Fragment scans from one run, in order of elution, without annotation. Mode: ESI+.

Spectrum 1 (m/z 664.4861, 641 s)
647.548,5 647.435,4 629.553,7 629.521,6 608.404,5 567.500,4 563.411,7 552.329,3 551.322,2 496.283,3 496.259,2 369.351,100 367.332,4 261.260,2 247.249,2 243.205,2 161.129,2 149.137,2

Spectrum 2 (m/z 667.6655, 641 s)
370.354,100 369.351,78 288.276,2 287.273,2 259.243,2 257.227,2 244.214,2 243.211,3 233.227,2 215.179,2 203.180,2 189.164,2 175.148,2 162.136,2 161.133,4 149.133,2 147.117,4 135.117,3

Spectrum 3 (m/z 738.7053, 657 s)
738.703,100 703.576,11 703.553,6 685.576,5 580.541,7 579.531,4 577.506,2 521.466,2 521.447,2 439.380,2 433.282,4 432.293,3 381.358,4 369.357,2 361.271,2 180.998,2 88.114,27 88.077,8

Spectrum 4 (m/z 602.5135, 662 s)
602.516,100 525.207,3 266.290,1 88.114,55 88.078,2

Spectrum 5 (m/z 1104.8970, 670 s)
1104.886,100 1087.869,11 1087.715,1 1055.816,1 1044.783,1 1027.834,5 869.792,1 831.747,1 719.523,7 604.528,1 579.523,1 578.524,1 577.515,1 369.350,21 367.332,1 243.215,1 197.080,3 161.133,1

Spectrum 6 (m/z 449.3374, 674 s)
449.339,100 433.083,1 389.201,1 387.089,1 366.250,2 366.215,3 366.187,3 362.255,1 362.211,3 350.342,4 345.008,2 306.198,3 279.140,1 102.127,7 89.118,2 88.113,4 84.083,1 59.064,32

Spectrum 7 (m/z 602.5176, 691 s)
602.517,100 585.349,1 584.225,1 555.289,1 555.257,1 542.857,2 525.223,2 217.122,1 212.140,1 133.087,1 88.113,40 88.077,1

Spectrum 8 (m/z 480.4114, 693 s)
463.372,2 414.267,1 393.253,2 393.218,2 372.969,2 102.129,1 90.120,3 89.116,39 88.113,100 88.076,1

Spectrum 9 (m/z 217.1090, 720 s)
217.105,100 200.093,2 199.176,2 175.985,6 173.082,5 158.999,4 158.013,49 157.133,2 157.018,14 155.069,5 135.004,4 116.144,4 115.963,3 111.047,2 105.027,2 98.976,63 97.991,3 54.989,5

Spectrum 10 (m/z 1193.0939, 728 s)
1193.096,100 905.810,54 579.533,20

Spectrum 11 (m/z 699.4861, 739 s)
699.492,100 639.160,2 601.515,24 579.534,18 120.966,1

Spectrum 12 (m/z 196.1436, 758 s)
196.145,100 179.123,2 179.103,3 161.088,3 154.978,88 154.128,2 154.098,43 154.065,3 151.099,2 137.106,12 137.072,3 136.086,3 113.951,85 112.051,40 84.081,2 71.942,7 69.963,11 54.939,3

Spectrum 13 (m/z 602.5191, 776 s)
602.516,100 555.253,1 525.221,2 515.322,1 417.264,1 416.258,1 133.089,1 88.114,41 88.077,2

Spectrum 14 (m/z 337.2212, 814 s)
337.226,100 295.214,6 279.093,8 276.949,6 269.002,6 254.982,7 254.180,4 254.150,26 250.229,6 236.139,14 216.948,9 194.094,6 186.996,8 128.953,5 104.993,5 88.113,5 84.082,10 59.064,5

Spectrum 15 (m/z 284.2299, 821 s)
284.232,63 267.171,3 267.147,4 266.186,5 242.182,4 242.151,6 239.148,4 225.121,5 201.160,8 199.181,12 199.144,3 197.129,9 183.114,6 143.154,4 127.086,4 114.962,4 88.113,100 84.083,4

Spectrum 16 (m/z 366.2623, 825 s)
366.264,26 349.255,2 331.254,4 324.192,2 306.150,1 283.211,1 282.180,3 279.184,2 279.094,100 265.128,1 263.022,1 223.108,4 201.047,10 181.061,1 102.128,1 88.113,70 84.082,1

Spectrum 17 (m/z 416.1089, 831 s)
416.108,42 399.357,1 399.335,6 399.323,1 399.237,5 371.965,3 355.960,5 355.881,1 330.987,1 330.965,6 311.929,1 295.943,2 128.953,2 107.967,1 102.129,4 88.113,100 88.080,2

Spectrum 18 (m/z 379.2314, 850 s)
337.221,13 337.193,13 320.194,13 319.153,12 318.985,12 318.933,12 300.886,100 296.201,33 296.164,45 282.879,26 280.099,15 278.176,11 258.968,37 254.146,18 236.136,23 214.953,39 88.114,15 84.082,12

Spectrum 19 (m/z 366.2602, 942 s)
366.262,24 349.294,1 331.248,3 324.191,2 283.171,3 282.182,3 281.189,1 279.182,3 279.093,100 265.129,2 264.135,1 263.015,2 223.109,4 201.046,10 181.059,1 102.128,1 88.112,80 84.082,2

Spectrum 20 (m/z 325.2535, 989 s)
283.176,8 266.188,5 264.987,11 242.186,15 240.175,4 238.157,17 224.173,4 224.140,4 224.108,5 223.107,9 222.980,4 208.167,5 196.143,6 181.061,4 127.086,4 102.130,3 88.113,100 84.083,6

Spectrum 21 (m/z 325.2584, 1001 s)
325.261,77 308.258,4 283.175,7 267.153,3 266.182,5 265.959,3 264.992,7 242.187,13 238.154,13 224.136,4 224.108,4 223.107,13 208.170,6 196.143,5 181.063,4 127.086,3 88.114,100 84.082,5

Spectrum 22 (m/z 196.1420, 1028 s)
196.144,100 179.124,1 179.096,8 161.094,2 154.977,77 154.098,38 154.062,6 137.107,7 137.071,2 137.037,2 131.965,2 113.951,72 112.051,31 84.082,2 73.029,2 71.943,7 69.962,9 54.939,3

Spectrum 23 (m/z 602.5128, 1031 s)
602.516,100 585.455,1 525.228,1 525.204,1 417.256,1 413.259,1 385.318,2 384.325,1 212.132,1 212.119,1 88.114,42 88.077,3

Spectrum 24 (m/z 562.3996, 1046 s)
562.400,100 502.170,1 502.126,1 482.405,2 475.286,1 413.266,1 133.085,1 102.126,1 88.113,27

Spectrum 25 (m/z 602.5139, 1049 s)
602.515,100 585.353,2 542.918,1 542.241,2 542.127,2 525.233,2 525.209,1 524.817,1 511.203,1 498.992,1 441.368,3 420.822,2 417.262,2 416.250,1 414.273,1 102.126,1 88.113,45 88.079,2

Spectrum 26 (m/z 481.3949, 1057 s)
481.398,100 464.389,1 446.370,1 421.120,1 413.266,34 402.900,1 394.244,6 377.239,1 361.045,1 311.165,1 300.990,2 257.006,6 256.968,1 132.140,1 102.129,3 90.119,4 89.116,29 88.113,56

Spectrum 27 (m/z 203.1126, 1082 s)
203.112,42 188.128,3 186.115,1 185.091,4 173.108,8 162.010,2 161.968,2 161.093,4 161.064,3 143.055,97 143.018,21 142.927,2 128.955,5 102.090,3 101.949,4 101.009,78 83.998,3 82.999,100

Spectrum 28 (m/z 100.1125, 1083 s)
100.114,93 83.087,83 58.067,2 55.058,100 53.041,5

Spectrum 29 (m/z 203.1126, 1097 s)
203.113,48 186.112,5 185.086,8 161.970,4 161.098,5 161.062,4 159.991,3 143.056,98 143.034,4 143.019,21 128.952,6 119.019,4 111.007,5 102.128,3 102.090,4 101.009,86 83.022,3 82.999,100

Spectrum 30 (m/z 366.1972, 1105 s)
324.203,5 308.173,5 283.219,3 283.186,5 283.126,5 282.186,5 282.177,2 279.094,100 265.120,3 264.172,3 223.108,20 205.084,7 201.045,13 198.096,4 181.065,8 139.024,2 127.088,4 88.113,35

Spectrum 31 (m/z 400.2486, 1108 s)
400.251,76 383.300,3 383.278,14 341.092,4 340.190,4 339.971,21 339.862,4 338.970,9 313.193,6 279.930,5 271.157,11 257.970,5 256.967,9 219.929,4 100.111,4 88.113,100 88.077,13 74.098,5

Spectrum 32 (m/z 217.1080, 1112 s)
217.104,53 175.984,5 175.032,2 174.940,3 173.084,3 159.031,3 158.013,16 157.058,3 157.017,50 155.070,6 139.027,4 118.087,5 111.044,3 99.010,4 98.976,100 88.114,4 59.061,6 54.988,8

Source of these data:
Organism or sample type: Homo sapiens
Clinical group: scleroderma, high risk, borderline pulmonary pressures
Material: plasma
Method: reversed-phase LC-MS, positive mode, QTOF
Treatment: rest
Study: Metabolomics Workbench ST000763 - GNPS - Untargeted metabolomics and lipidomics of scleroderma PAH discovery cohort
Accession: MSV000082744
